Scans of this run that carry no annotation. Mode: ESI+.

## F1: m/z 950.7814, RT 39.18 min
<peaks>
104.0100 (23)
503.4780 (54)
510.3741 (27)
573.6151 (23)
577.6780 (50)
591.6690 (26)
601.4720 (32)
611.6371 (24)
665.3060 (27)
670.5701 (28)
684.2780 (34)
704.8160 (25)
708.6090 (24)
721.5030 (100)
760.3870 (35)
773.3430 (27)
776.3480 (25)
780.5100 (54)
789.4040 (24)
829.2891 (29)
837.8640 (22)
903.0790 (24)
</peaks>

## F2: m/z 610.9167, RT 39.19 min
<peaks>
149.0681 (7)
167.0560 (9)
221.1150 (5)
239.0250 (14)
284.9170 (12)
298.9200 (12)
300.0520 (9)
354.9870 (58)
356.1990 (100)
357.0520 (7)
384.6510 (6)
402.0320 (14)
416.2031 (6)
420.1650 (6)
426.7290 (11)
469.2170 (8)
490.0530 (6)
510.7921 (12)
515.1160 (5)
526.8360 (6)
536.7770 (6)
542.7190 (6)
</peaks>

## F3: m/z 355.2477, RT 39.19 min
<peaks>
57.0501 (14)
66.9680 (3)
72.9950 (61)
91.0201 (60)
95.1120 (3)
97.0311 (3)
121.1640 (4)
137.0350 (3)
147.0581 (4)
149.1141 (6)
151.0620 (4)
153.0201 (3)
165.0450 (5)
175.2100 (3)
193.1311 (4)
197.0700 (5)
221.1180 (4)
249.1541 (17)
267.1660 (16)
269.0280 (16)
277.1121 (10)
284.9370 (100)
</peaks>

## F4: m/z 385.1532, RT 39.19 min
<peaks>
72.9460 (14)
74.9320 (9)
91.1280 (25)
149.1120 (29)
151.0181 (18)
166.8320 (11)
167.1701 (9)
221.0240 (18)
222.1511 (12)
223.0640 (29)
225.0311 (72)
226.0710 (30)
226.9970 (100)
228.9900 (14)
239.0410 (30)
240.0230 (16)
240.9980 (37)
297.0430 (20)
298.9370 (31)
299.9280 (8)
300.9210 (36)
358.8210 (10)
</peaks>

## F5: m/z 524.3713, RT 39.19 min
<peaks>
56.9691 (4)
81.0010 (4)
95.1021 (5)
97.1080 (4)
104.0630 (80)
109.0911 (3)
137.1560 (3)
184.0970 (100)
237.2860 (3)
341.1240 (4)
359.0591 (4)
464.3160 (12)
506.3640 (20)
524.3641 (87)
</peaks>

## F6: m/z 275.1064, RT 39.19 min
<peaks>
56.9710 (14)
71.0560 (10)
95.0680 (10)
105.0080 (100)
107.1410 (17)
109.0870 (8)
111.0710 (12)
123.0740 (24)
135.1390 (15)
137.0530 (9)
147.0440 (16)
148.8290 (8)
165.1911 (20)
173.0960 (10)
175.0591 (8)
177.1480 (13)
187.1100 (11)
193.0851 (9)
197.0200 (48)
201.1240 (13)
231.0500 (9)
257.0580 (21)
</peaks>

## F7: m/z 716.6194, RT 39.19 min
<peaks>
146.9840 (18)
369.3080 (44)
384.6850 (56)
400.7650 (40)
401.8150 (18)
426.6550 (30)
427.0040 (28)
427.8110 (100)
442.9091 (31)
468.8170 (37)
469.8110 (81)
483.7560 (20)
484.8460 (40)
496.9441 (18)
510.8871 (24)
511.9561 (99)
515.8220 (51)
543.8171 (44)
565.0010 (21)
580.0261 (64)
592.9470 (17)
606.9870 (47)
</peaks>

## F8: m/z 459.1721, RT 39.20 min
<peaks>
72.9800 (25)
91.0330 (20)
149.0150 (57)
150.0040 (16)
158.9780 (75)
167.0441 (67)
167.9071 (22)
221.1200 (40)
222.1021 (35)
225.0211 (71)
226.0871 (100)
227.0270 (15)
239.0660 (62)
240.1320 (75)
295.2350 (27)
296.0030 (19)
296.3400 (22)
298.9661 (84)
299.9870 (83)
355.9991 (17)
370.1450 (16)
383.2600 (92)
</peaks>

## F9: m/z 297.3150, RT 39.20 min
<peaks>
56.9241 (29)
69.0751 (13)
70.9390 (9)
73.0090 (21)
78.9700 (8)
83.0930 (17)
85.0420 (10)
91.0530 (22)
93.0260 (11)
95.0681 (11)
97.0790 (15)
109.1120 (8)
111.0620 (9)
121.0951 (10)
180.9960 (7)
225.0220 (35)
226.0790 (15)
227.0340 (100)
229.1001 (14)
279.2090 (13)
280.9300 (11)
282.9830 (14)
</peaks>

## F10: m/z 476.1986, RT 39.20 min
<peaks>
88.0800 (18)
142.1210 (100)
149.0380 (11)
166.9930 (9)
202.0021 (8)
221.0400 (9)
222.0520 (12)
223.1271 (9)
225.8770 (10)
226.9991 (24)
228.0410 (13)
238.9760 (10)
240.0130 (13)
241.0380 (8)
297.1841 (8)
298.1010 (14)
300.0670 (11)
300.8680 (9)
301.9991 (10)
371.1640 (10)
372.0800 (19)
461.4951 (10)
</peaks>

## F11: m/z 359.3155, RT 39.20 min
<peaks>
54.8981 (7)
57.0281 (3)
95.1060 (4)
99.0881 (100)
100.0230 (42)
108.9880 (3)
177.1230 (5)
225.0661 (3)
226.0871 (4)
270.1010 (13)
341.0620 (4)
</peaks>

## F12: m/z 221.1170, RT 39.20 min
<peaks>
56.9970 (11)
57.9970 (3)
72.9631 (85)
74.0120 (54)
74.9790 (6)
87.0101 (10)
88.0920 (9)
91.0370 (100)
92.0920 (51)
92.9920 (5)
94.9411 (6)
106.0401 (5)
138.0091 (10)
161.9351 (6)
165.9880 (9)
175.7950 (4)
176.1090 (3)
179.1490 (3)
180.1620 (16)
194.1360 (6)
207.9870 (7)
</peaks>

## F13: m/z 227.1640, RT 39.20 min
<peaks>
54.9921 (100)
73.0070 (21)
83.0331 (48)
100.0960 (4)
</peaks>

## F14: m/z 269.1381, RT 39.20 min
<peaks>
45.9510 (5)
54.9860 (48)
55.9160 (11)
56.9281 (43)
68.9920 (7)
70.9781 (23)
81.0820 (10)
83.0990 (6)
87.9940 (7)
98.9930 (100)
99.9510 (55)
124.9340 (6)
142.9701 (5)
153.9490 (5)
158.0170 (20)
167.2121 (7)
167.9830 (6)
181.9971 (5)
200.0370 (7)
209.0990 (10)
214.0870 (5)
228.0551 (18)
</peaks>

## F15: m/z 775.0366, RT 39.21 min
<peaks>
315.3840 (29)
355.7750 (20)
383.7380 (54)
398.8670 (16)
399.7950 (18)
425.8300 (43)
440.8130 (16)
466.8350 (13)
467.7980 (69)
482.9090 (26)
494.8760 (17)
509.8560 (100)
513.8340 (56)
514.7841 (12)
525.8400 (15)
541.9031 (51)
551.9421 (22)
563.8270 (14)
578.0120 (57)
590.9810 (27)
605.0660 (42)
715.0030 (49)
</peaks>

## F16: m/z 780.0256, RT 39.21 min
<peaks>
95.0700 (24)
184.1480 (40)
404.7841 (42)
430.7601 (52)
472.8450 (58)
484.0980 (27)
487.7941 (22)
499.9170 (21)
514.0071 (25)
515.1201 (100)
518.8801 (42)
546.7401 (28)
547.0440 (27)
567.6091 (30)
582.7900 (59)
583.2280 (22)
595.9610 (48)
597.4120 (63)
610.0281 (31)
674.3600 (24)
719.9521 (54)
761.8461 (32)
</peaks>

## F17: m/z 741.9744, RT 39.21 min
<peaks>
184.1400 (50)
185.0160 (13)
381.8761 (22)
409.7401 (29)
424.7720 (21)
451.6870 (28)
452.1591 (36)
466.8520 (22)
467.3320 (72)
467.7231 (18)
493.8591 (33)
495.4210 (25)
495.8801 (25)
508.8830 (45)
511.4120 (13)
523.0681 (24)
523.6171 (17)
535.9480 (100)
551.6950 (15)
575.5681 (14)
587.6260 (13)
617.9070 (73)
</peaks>

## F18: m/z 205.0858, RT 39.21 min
<peaks>
57.9461 (57)
72.0481 (19)
96.0600 (17)
98.8881 (21)
100.9831 (26)
115.0651 (28)
119.0150 (74)
122.0781 (85)
122.9960 (20)
124.1220 (31)
125.0280 (28)
135.0900 (26)
136.1710 (31)
146.0720 (23)
147.9691 (36)
148.8940 (41)
149.9631 (100)
163.1000 (23)
164.9730 (44)
178.0400 (30)
188.1220 (62)
190.9591 (22)
</peaks>

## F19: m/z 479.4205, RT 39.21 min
<peaks>
88.0330 (19)
123.1561 (9)
142.0910 (100)
149.0380 (10)
149.9770 (7)
167.0130 (7)
221.1241 (7)
222.1950 (7)
223.1330 (7)
224.1260 (8)
225.8980 (13)
227.0471 (14)
228.0430 (10)
239.0860 (15)
240.1610 (15)
241.0131 (16)
242.0731 (10)
297.8981 (16)
300.1910 (7)
372.0500 (16)
372.4110 (7)
461.3311 (11)
</peaks>

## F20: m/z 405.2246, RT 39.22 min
<peaks>
56.9920 (32)
71.1031 (43)
85.0220 (33)
99.0471 (24)
148.8860 (46)
202.1120 (19)
222.0090 (28)
222.9490 (20)
226.0611 (30)
226.9811 (74)
228.0490 (28)
240.1040 (18)
240.9321 (18)
242.0800 (38)
296.1720 (32)
297.0441 (25)
297.9200 (64)
301.0781 (21)
302.0360 (27)
315.0741 (20)
363.1230 (100)
377.2040 (20)
</peaks>

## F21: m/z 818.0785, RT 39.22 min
<peaks>
71.0000 (18)
120.9651 (24)
124.9421 (17)
183.8190 (43)
184.1290 (71)
185.1941 (16)
356.6860 (45)
371.9800 (16)
426.8430 (39)
441.7711 (25)
442.4420 (25)
442.8500 (21)
495.7980 (29)
510.9111 (54)
525.9090 (27)
526.9640 (38)
538.0450 (21)
552.9480 (100)
578.8271 (16)
584.8770 (20)
689.4760 (16)
758.1000 (48)
</peaks>

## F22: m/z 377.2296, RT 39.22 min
<peaks>
57.0700 (5)
73.9430 (4)
102.0530 (29)
105.0040 (6)
121.0590 (6)
123.8670 (4)
135.1150 (7)
143.0331 (4)
149.0110 (3)
150.8650 (3)
178.9850 (8)
238.0951 (3)
259.2010 (7)
274.1611 (6)
279.9700 (4)
292.0881 (7)
300.2050 (8)
317.9061 (8)
332.2180 (6)
335.2101 (22)
336.1641 (100)
359.9970 (8)
</peaks>

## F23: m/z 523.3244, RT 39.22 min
<peaks>
56.9690 (14)
66.9600 (9)
69.0730 (16)
71.0781 (27)
81.0510 (17)
83.0140 (16)
85.0330 (29)
95.0861 (17)
96.9140 (13)
105.0350 (8)
107.9350 (9)
184.0830 (54)
225.0230 (9)
300.7991 (12)
365.0380 (14)
365.3620 (30)
381.3371 (13)
403.1520 (11)
463.2630 (100)
463.6601 (63)
487.7401 (10)
505.5070 (8)
</peaks>

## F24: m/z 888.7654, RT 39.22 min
<peaks>
95.1280 (16)
145.9360 (6)
183.9190 (10)
239.1090 (6)
263.0101 (7)
281.9440 (9)
298.9081 (6)
311.9380 (6)
511.1820 (6)
514.4550 (6)
575.4940 (100)
575.9120 (29)
577.5920 (38)
601.4531 (15)
603.6650 (32)
628.8700 (8)
645.4920 (7)
659.0700 (6)
695.5300 (8)
740.2811 (8)
806.9451 (10)
870.9330 (6)
</peaks>

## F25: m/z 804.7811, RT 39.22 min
<peaks>
86.0320 (18)
141.9370 (7)
146.9641 (21)
184.0610 (28)
256.0730 (6)
284.2550 (28)
302.2300 (8)
313.3331 (6)
495.1920 (22)
504.5690 (13)
522.5880 (100)
523.1590 (6)
540.6251 (18)
551.3560 (28)
566.4220 (6)
599.4490 (12)
607.3890 (29)
621.5010 (88)
663.4921 (17)
745.6070 (51)
786.7061 (8)
787.0360 (7)
</peaks>

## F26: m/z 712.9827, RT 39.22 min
<peaks>
353.7680 (54)
381.7640 (78)
396.9130 (17)
397.8591 (13)
423.7440 (100)
438.7370 (29)
439.3800 (33)
465.8331 (71)
480.5720 (14)
481.0020 (33)
507.9561 (95)
511.6660 (26)
512.0170 (30)
518.8660 (11)
533.8420 (14)
539.9171 (36)
546.8661 (12)
560.9030 (14)
561.8220 (31)
575.9310 (70)
588.8240 (23)
603.0750 (56)
</peaks>

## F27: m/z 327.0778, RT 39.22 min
<peaks>
69.0270 (4)
71.0590 (4)
73.0960 (8)
85.1060 (5)
91.0370 (9)
98.9451 (37)
111.0781 (4)
127.0850 (4)
141.9181 (4)
154.1221 (5)
169.9060 (6)
221.0410 (81)
225.0510 (37)
227.0401 (7)
229.0260 (11)
233.0580 (5)
234.1370 (10)
239.1080 (100)
243.8490 (4)
252.0401 (4)
292.1490 (4)
310.1051 (5)
</peaks>

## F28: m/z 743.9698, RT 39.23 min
<peaks>
184.0950 (100)
287.2310 (28)
414.5000 (12)
414.8060 (18)
415.7780 (35)
432.0010 (11)
471.7161 (18)
486.7701 (16)
499.7881 (42)
513.8491 (23)
514.7230 (56)
517.3640 (14)
539.8420 (11)
541.1331 (16)
541.8990 (48)
542.2850 (25)
562.7840 (14)
580.8970 (15)
581.8951 (18)
622.5140 (17)
623.0760 (16)
623.8850 (89)
</peaks>

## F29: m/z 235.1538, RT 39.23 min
<peaks>
55.0460 (4)
56.9800 (100)
81.0511 (4)
83.0731 (4)
95.1060 (8)
101.0611 (4)
105.0200 (3)
111.1160 (3)
121.1470 (4)
123.0480 (10)
161.0410 (4)
175.1100 (4)
179.1910 (94)
217.1510 (7)
219.1771 (4)
</peaks>

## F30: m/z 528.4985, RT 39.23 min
<peaks>
56.9390 (13)
85.0740 (100)
87.0900 (18)
88.1030 (12)
89.0790 (15)
124.9230 (9)
129.0260 (8)
133.1431 (32)
143.9560 (10)
151.1641 (9)
183.8640 (22)
255.1551 (10)
266.2740 (8)
283.1770 (26)
309.0570 (14)
311.3721 (9)
377.3880 (15)
397.3390 (8)
398.9920 (11)
401.7110 (14)
428.0471 (11)
472.3690 (10)
</peaks>

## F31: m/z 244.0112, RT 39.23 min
<peaks>
55.0041 (65)
73.0661 (25)
83.0551 (100)
112.1110 (4)
159.9530 (15)
187.9621 (3)
215.9711 (8)
226.0771 (4)
</peaks>

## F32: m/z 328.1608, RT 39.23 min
<peaks>
61.9471 (4)
68.9880 (6)
72.9260 (6)
84.9891 (6)
86.0020 (5)
91.0090 (5)
95.0410 (4)
97.1210 (4)
99.0551 (17)
152.8270 (4)
154.0060 (9)
172.0131 (8)
221.0610 (86)
225.0211 (40)
226.9340 (5)
229.1461 (6)
232.9941 (11)
233.9230 (12)
238.2790 (6)
238.9821 (100)
242.1880 (4)
310.2331 (5)
</peaks>

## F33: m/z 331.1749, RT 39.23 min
<peaks>
56.9880 (14)
69.0471 (7)
71.0660 (7)
72.8820 (6)
81.0260 (8)
85.0450 (7)
95.0490 (8)
97.0321 (6)
99.0591 (100)
108.0051 (13)
116.9450 (5)
137.0291 (5)
148.9981 (6)
160.9910 (4)
175.0020 (5)
176.9890 (10)
195.1700 (5)
228.9371 (17)
259.2580 (4)
270.9440 (9)
271.2731 (12)
313.3350 (12)
</peaks>

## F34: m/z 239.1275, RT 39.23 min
<peaks>
54.9850 (10)
56.9941 (36)
71.0480 (15)
72.9600 (45)
81.0650 (15)
84.9690 (12)
89.0701 (32)
91.0441 (56)
97.0130 (9)
105.0370 (28)
109.0880 (21)
119.0840 (14)
121.0261 (10)
123.1130 (12)
132.9920 (9)
137.0010 (13)
148.9401 (15)
157.0950 (9)
163.0691 (10)
183.2041 (9)
197.1191 (8)
221.0800 (100)
</peaks>

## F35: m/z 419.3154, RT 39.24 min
<peaks>
56.9940 (83)
71.0221 (74)
83.0000 (13)
85.0940 (60)
95.0950 (30)
108.9480 (20)
131.0870 (15)
135.0791 (13)
141.0200 (13)
148.9770 (77)
149.9070 (41)
150.8730 (41)
163.1470 (16)
171.1581 (100)
172.1900 (85)
207.0141 (15)
293.0021 (13)
309.2001 (15)
361.0961 (23)
385.3351 (16)
393.3210 (16)
403.2540 (37)
</peaks>

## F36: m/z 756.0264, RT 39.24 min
<peaks>
184.1080 (86)
184.9021 (16)
355.7561 (38)
383.9950 (22)
398.9741 (20)
399.7081 (20)
425.7081 (39)
435.3031 (14)
448.2610 (14)
467.8260 (62)
483.0191 (25)
509.8210 (21)
511.4090 (14)
524.3411 (15)
525.0670 (42)
551.1050 (18)
551.8721 (100)
552.3890 (16)
556.7141 (14)
583.9271 (20)
590.6721 (18)
738.8880 (28)
</peaks>

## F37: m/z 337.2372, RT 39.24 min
<peaks>
56.9551 (62)
58.9150 (38)
67.0440 (25)
71.0151 (25)
81.1140 (26)
83.0450 (27)
87.0840 (42)
108.9890 (29)
123.1261 (20)
137.0160 (18)
143.1060 (20)
175.1931 (24)
189.0660 (15)
203.0380 (20)
221.1120 (100)
231.2190 (23)
235.1360 (14)
239.0870 (19)
249.0721 (67)
277.1960 (51)
295.2371 (16)
320.3530 (16)
</peaks>

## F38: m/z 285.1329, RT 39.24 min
<peaks>
54.8980 (36)
56.9711 (82)
62.9010 (20)
69.0061 (16)
71.0380 (26)
83.0221 (27)
84.9270 (16)
88.0340 (38)
89.0900 (20)
95.0790 (17)
99.0730 (65)
111.0370 (19)
142.1160 (45)
143.0771 (58)
144.0590 (52)
160.9390 (24)
187.0101 (16)
197.0650 (18)
225.0290 (26)
267.1970 (21)
268.9640 (100)
271.1520 (20)
</peaks>

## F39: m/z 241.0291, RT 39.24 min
<peaks>
54.9861 (61)
56.9481 (100)
68.9920 (65)
71.0100 (22)
81.0740 (31)
83.0920 (54)
93.0080 (34)
95.0310 (34)
97.0611 (56)
100.0991 (24)
105.0420 (40)
107.0200 (26)
109.0130 (45)
111.0790 (31)
121.0770 (35)
122.9830 (24)
135.0230 (18)
138.9320 (23)
157.0420 (35)
158.9291 (19)
185.1710 (58)
223.2140 (79)
</peaks>

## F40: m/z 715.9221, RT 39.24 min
<peaks>
356.7241 (34)
384.7470 (83)
399.6830 (33)
400.7370 (16)
425.9400 (11)
426.8690 (86)
441.9090 (23)
442.7600 (8)
468.7340 (30)
469.1511 (28)
483.9320 (36)
495.8420 (14)
510.8130 (100)
514.8231 (39)
515.9520 (14)
536.8980 (14)
542.9351 (43)
563.8840 (14)
564.8990 (14)
579.0320 (51)
591.9501 (25)
605.9720 (45)
</peaks>

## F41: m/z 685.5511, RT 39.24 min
<peaks>
72.9801 (5)
81.0301 (3)
82.9740 (3)
109.0320 (5)
149.0250 (5)
150.0421 (4)
155.0300 (5)
167.0291 (3)
184.1210 (5)
225.1091 (6)
240.1381 (6)
268.8540 (4)
272.2570 (4)
299.1030 (4)
340.9771 (3)
355.2031 (4)
358.9020 (13)
359.3670 (6)
359.9280 (14)
429.0730 (7)
429.9940 (11)
570.5920 (100)
</peaks>

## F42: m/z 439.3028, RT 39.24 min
<peaks>
56.9810 (8)
70.9831 (4)
95.0770 (4)
102.0250 (8)
121.0490 (4)
327.1420 (80)
379.2491 (12)
383.1650 (100)
403.2970 (3)
421.4000 (6)
</peaks>

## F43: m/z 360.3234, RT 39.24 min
<peaks>
56.9320 (61)
71.0700 (50)
94.9970 (80)
104.9630 (50)
121.0010 (43)
123.0710 (80)
128.9430 (84)
137.0700 (48)
142.0631 (34)
143.0380 (48)
151.1151 (34)
162.9540 (39)
165.1681 (43)
184.9520 (41)
255.2461 (59)
275.2540 (31)
299.1100 (37)
300.9440 (33)
301.3180 (85)
305.2090 (42)
319.0401 (100)
343.2531 (51)
</peaks>

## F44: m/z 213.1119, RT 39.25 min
<peaks>
54.9080 (54)
57.0401 (88)
69.0841 (100)
71.0201 (26)
80.9910 (23)
83.0800 (23)
93.0930 (15)
95.0340 (24)
96.9900 (33)
99.0120 (62)
106.9720 (27)
111.0441 (43)
121.0071 (24)
123.0410 (21)
125.1150 (17)
126.0310 (36)
127.1200 (17)
141.0390 (61)
157.0320 (42)
171.1670 (26)
185.0871 (26)
195.2340 (31)
</peaks>

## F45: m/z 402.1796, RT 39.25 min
<peaks>
72.9670 (12)
90.9700 (15)
99.0110 (39)
100.1080 (12)
148.9850 (20)
167.0340 (12)
221.1640 (26)
222.0540 (16)
223.0261 (62)
225.0211 (61)
225.9870 (31)
227.0090 (100)
238.7951 (10)
239.1601 (19)
240.0631 (19)
241.0430 (48)
295.1690 (28)
296.3090 (11)
297.1340 (84)
299.1310 (10)
300.9731 (29)
314.9920 (23)
</peaks>

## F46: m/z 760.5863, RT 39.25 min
<peaks>
86.0590 (4)
184.1110 (100)
185.1051 (22)
186.0941 (13)
</peaks>

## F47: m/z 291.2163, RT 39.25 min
<peaks>
56.9450 (65)
83.0461 (13)
85.0781 (19)
99.0000 (15)
105.1130 (30)
109.1441 (24)
119.1210 (14)
121.0320 (100)
123.0940 (47)
133.0551 (13)
134.9830 (12)
160.9680 (14)
163.0281 (12)
175.2040 (14)
179.0431 (12)
197.1470 (61)
213.0530 (14)
215.1320 (14)
231.1151 (22)
249.1431 (12)
255.2730 (14)
273.1801 (23)
</peaks>

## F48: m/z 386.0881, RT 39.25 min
<peaks>
73.0150 (14)
73.9780 (11)
91.0540 (12)
99.0940 (10)
149.0990 (13)
150.0110 (10)
167.0271 (7)
218.9900 (8)
221.0901 (19)
222.1570 (22)
224.9951 (54)
226.0441 (62)
227.0861 (10)
227.9090 (8)
239.0501 (18)
240.1210 (26)
244.9650 (13)
296.0950 (15)
298.9480 (7)
299.9821 (20)
356.9301 (6)
357.7180 (100)
</peaks>

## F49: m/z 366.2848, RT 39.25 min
<peaks>
56.9551 (61)
59.0190 (13)
70.9060 (12)
80.9530 (6)
85.1200 (7)
86.0370 (7)
95.0430 (15)
97.0710 (24)
101.0881 (33)
102.0910 (10)
123.1551 (7)
156.9990 (10)
161.1991 (5)
165.2151 (7)
184.1541 (9)
193.1401 (8)
212.0981 (9)
282.0730 (5)
284.1850 (12)
306.0520 (7)
338.1560 (6)
366.2820 (100)
</peaks>

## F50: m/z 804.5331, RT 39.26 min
<peaks>
86.0401 (16)
142.0351 (5)
147.0040 (17)
184.0031 (18)
284.2710 (4)
313.3180 (5)
489.2691 (4)
495.2560 (12)
522.4771 (24)
540.5120 (6)
551.3870 (9)
599.5090 (11)
607.3271 (5)
621.5360 (100)
663.5381 (3)
745.5040 (23)
745.9130 (4)
786.8880 (6)
</peaks>

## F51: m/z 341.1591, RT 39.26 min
<peaks>
56.9860 (51)
71.0650 (26)
72.9741 (100)
74.0371 (53)
88.0870 (6)
91.0571 (84)
92.0370 (44)
95.1080 (7)
97.1150 (6)
98.9361 (86)
100.0581 (36)
158.9640 (6)
198.1780 (6)
211.1521 (6)
238.0630 (5)
239.9291 (12)
255.0821 (5)
270.2661 (7)
314.1980 (7)
324.2771 (17)
326.0550 (51)
337.9760 (6)
</peaks>

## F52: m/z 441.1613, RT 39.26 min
<peaks>
56.9781 (14)
58.9201 (21)
59.9550 (14)
83.0520 (12)
88.0521 (18)
99.0230 (100)
100.0690 (36)
111.0520 (11)
117.0920 (16)
158.9930 (11)
189.1761 (9)
202.1200 (14)
352.1871 (18)
352.9660 (18)
355.8910 (13)
357.9020 (36)
382.3280 (17)
385.8481 (10)
392.0721 (12)
399.4810 (28)
400.0540 (15)
403.3781 (11)
</peaks>

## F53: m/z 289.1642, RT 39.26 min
<peaks>
56.9711 (45)
64.9590 (37)
70.9670 (29)
81.0090 (47)
84.9960 (32)
95.0611 (38)
98.9501 (84)
111.0931 (28)
121.0400 (100)
123.0740 (51)
124.9450 (35)
135.0640 (54)
137.1630 (27)
145.0850 (28)
161.0761 (36)
163.0330 (30)
177.0181 (36)
186.9541 (33)
201.1700 (29)
203.1220 (28)
247.1620 (32)
271.0920 (92)
</peaks>

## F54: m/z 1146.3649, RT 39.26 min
<peaks>
149.1280 (26)
166.8860 (12)
167.9630 (11)
168.8471 (11)
174.8610 (11)
221.1250 (41)
222.2790 (17)
225.0671 (35)
225.9000 (15)
227.0850 (49)
238.9800 (100)
240.0820 (27)
282.0060 (12)
295.1521 (19)
298.0200 (10)
299.2231 (45)
300.0651 (36)
300.9131 (27)
301.3720 (11)
313.2520 (11)
370.2271 (9)
723.5240 (9)
</peaks>

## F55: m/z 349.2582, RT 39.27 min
<peaks>
56.9350 (35)
67.0051 (7)
95.0280 (19)
99.0500 (11)
109.0900 (9)
119.0770 (17)
125.1110 (15)
137.1600 (10)
147.0201 (100)
149.0090 (23)
158.9911 (7)
209.0810 (11)
213.0800 (9)
217.0201 (11)
225.1411 (8)
229.1160 (22)
235.0561 (10)
272.2010 (8)
275.2411 (9)
307.1170 (13)
330.9781 (12)
331.3500 (10)
</peaks>

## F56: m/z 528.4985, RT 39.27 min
<peaks>
86.0890 (7)
102.0790 (22)
103.0450 (6)
184.1080 (100)
452.1180 (3)
511.4530 (16)
</peaks>

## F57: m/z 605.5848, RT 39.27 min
<peaks>
68.9360 (8)
70.9730 (9)
81.0011 (9)
85.1030 (7)
95.1060 (10)
98.0040 (4)
109.0640 (8)
121.0920 (7)
123.0380 (7)
135.1121 (6)
151.0430 (5)
225.2411 (6)
264.1970 (12)
265.2420 (16)
299.2531 (100)
346.2810 (99)
346.9171 (5)
401.7451 (4)
472.8730 (4)
570.2130 (8)
570.5800 (100)
587.6480 (7)
</peaks>

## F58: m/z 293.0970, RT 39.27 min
<peaks>
54.8930 (4)
56.9330 (8)
58.9930 (8)
67.0241 (3)
81.0680 (6)
83.0491 (5)
97.0650 (7)
101.0691 (64)
107.0161 (3)
109.0570 (6)
111.0500 (4)
123.0331 (100)
125.0870 (3)
145.0561 (5)
149.0160 (25)
191.1690 (4)
197.0471 (18)
207.0291 (3)
233.1381 (5)
237.2660 (4)
247.1970 (3)
251.2551 (5)
</peaks>

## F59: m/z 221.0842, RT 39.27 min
<peaks>
44.9150 (4)
56.9240 (8)
73.0141 (23)
75.0621 (7)
81.0760 (4)
91.1031 (23)
93.1200 (11)
95.0780 (3)
97.1230 (4)
107.0660 (4)
109.0670 (4)
121.0050 (5)
139.0071 (5)
148.9810 (100)
163.0150 (4)
167.0381 (4)
177.1150 (5)
181.1840 (4)
195.0690 (4)
209.0130 (11)
</peaks>

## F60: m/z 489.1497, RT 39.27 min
<peaks>
71.0051 (9)
73.0800 (8)
74.0700 (16)
95.0570 (20)
105.0480 (80)
119.1260 (20)
120.1221 (12)
123.0290 (64)
129.1341 (8)
151.0470 (9)
202.0640 (9)
242.8641 (8)
328.2401 (16)
359.1950 (16)
377.0810 (11)
400.8391 (20)
401.2250 (7)
411.1200 (100)
418.7700 (25)
429.2700 (11)
433.4651 (14)
471.3990 (17)
</peaks>

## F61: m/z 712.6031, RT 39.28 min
<peaks>
109.0490 (8)
135.0190 (6)
147.0690 (14)
160.9690 (5)
175.1840 (9)
202.9240 (5)
233.0891 (13)
273.2480 (7)
369.3940 (100)
397.7491 (7)
423.6810 (6)
439.0360 (12)
439.5310 (11)
465.7910 (9)
467.3021 (7)
495.4771 (9)
507.7600 (13)
511.7541 (8)
551.5430 (6)
564.9760 (5)
571.2971 (6)
571.6710 (22)
</peaks>

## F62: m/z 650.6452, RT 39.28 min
<peaks>
109.0430 (4)
184.0811 (13)
264.2411 (100)
266.1851 (5)
282.3320 (8)
296.1120 (5)
354.7370 (9)
382.8551 (15)
398.3290 (4)
398.7770 (5)
424.8990 (8)
439.7040 (7)
466.7410 (10)
467.1260 (16)
481.8490 (12)
508.8940 (24)
523.8571 (8)
550.9340 (49)
555.8360 (4)
582.9270 (10)
632.4841 (7)
632.8360 (12)
</peaks>

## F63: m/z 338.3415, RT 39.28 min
<peaks>
54.9800 (20)
56.9761 (100)
69.0470 (22)
70.9790 (41)
85.0991 (24)
87.9500 (20)
95.0860 (23)
114.0460 (17)
121.1281 (18)
123.0490 (20)
165.0970 (30)
182.1160 (35)
209.2200 (19)
210.2330 (46)
213.0760 (51)
227.0531 (33)
249.1050 (39)
276.8540 (22)
277.3111 (19)
283.1750 (21)
284.1451 (24)
326.3310 (35)
</peaks>

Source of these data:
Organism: Homo sapiens
Mass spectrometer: Orbitrap Eclipse
Material: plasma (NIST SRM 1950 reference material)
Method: MS/MS in quadrupole linear ion trap
Data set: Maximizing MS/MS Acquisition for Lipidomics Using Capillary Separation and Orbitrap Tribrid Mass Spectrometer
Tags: lipidomics, nanoLC, tribrid instrument
